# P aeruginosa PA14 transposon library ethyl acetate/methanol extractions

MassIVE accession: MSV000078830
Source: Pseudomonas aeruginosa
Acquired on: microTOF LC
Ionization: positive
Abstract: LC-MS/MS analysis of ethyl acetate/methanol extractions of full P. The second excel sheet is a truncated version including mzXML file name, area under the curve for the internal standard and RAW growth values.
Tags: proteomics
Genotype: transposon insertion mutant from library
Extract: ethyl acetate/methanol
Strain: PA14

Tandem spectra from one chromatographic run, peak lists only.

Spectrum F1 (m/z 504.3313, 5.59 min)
504.3281 999
502.3503 146
501.3350 349
418.2180 94
320.1451 86
271.1495 94
268.1453 124
243.1115 94
144.0844 278
89.0607 101

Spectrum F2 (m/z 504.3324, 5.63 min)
504.3270 62
502.3414 233
501.5378 85
501.3420 999
491.3058 43
460.3162 55
443.3381 128
395.1319 66
380.2094 62
319.1393 222

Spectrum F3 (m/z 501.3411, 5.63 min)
501.3336 999
443.3567 41
438.3067 48
368.0892 58
321.8004 48
319.1374 130
317.1972 65

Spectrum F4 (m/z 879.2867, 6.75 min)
475.0945 74
474.1120 97
473.1012 479
472.1095 298
471.1075 999
286.0300 91
232.9821 47
217.1075 500
172.1164 355
85.0995 47

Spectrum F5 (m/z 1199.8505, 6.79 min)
687.4372 33
686.4422 67
685.4346 211
540.3934 29
539.3948 81
538.4001 275
537.3954 999

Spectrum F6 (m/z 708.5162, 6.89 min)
663.4489 502
608.3989 191
607.3870 667
585.4938 147
552.3280 283
551.3296 878
496.2636 289
495.2634 999
439.2001 659
383.1489 361

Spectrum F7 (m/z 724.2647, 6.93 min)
686.4429 282
686.2371 29
685.4419 999
685.2318 90
684.2411 68
683.2380 211
667.2021 22
439.2079 28
415.1115 26
359.0410 20

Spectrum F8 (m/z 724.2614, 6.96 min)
686.4424 229
686.2385 27
685.4426 999
685.2403 97
684.2400 63
683.2415 292
668.2015 22
667.2004 29
607.3978 22
551.3317 21

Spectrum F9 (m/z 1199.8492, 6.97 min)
686.4462 53
685.4420 139
579.3397 45
578.3412 34
577.3401 94
539.3972 66
538.4014 262
537.4014 999

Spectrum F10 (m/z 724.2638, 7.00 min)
686.4474 246
686.2430 36
685.4449 999
685.2349 115
684.2514 78
683.2411 218
669.2023 26
627.1758 25
495.2702 28
359.0567 27

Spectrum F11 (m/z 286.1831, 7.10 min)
286.1840 999
202.0852 108
199.1010 103
189.0773 103
188.0722 114
186.0602 493
175.0643 395
174.0643 114
162.0563 170
146.0660 206

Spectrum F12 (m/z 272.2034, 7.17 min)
272.2016 999
270.1828 373
198.8832 74
198.0929 74
186.0900 148
184.0765 251
172.0788 166
168.0799 72
160.0753 68
159.0681 500
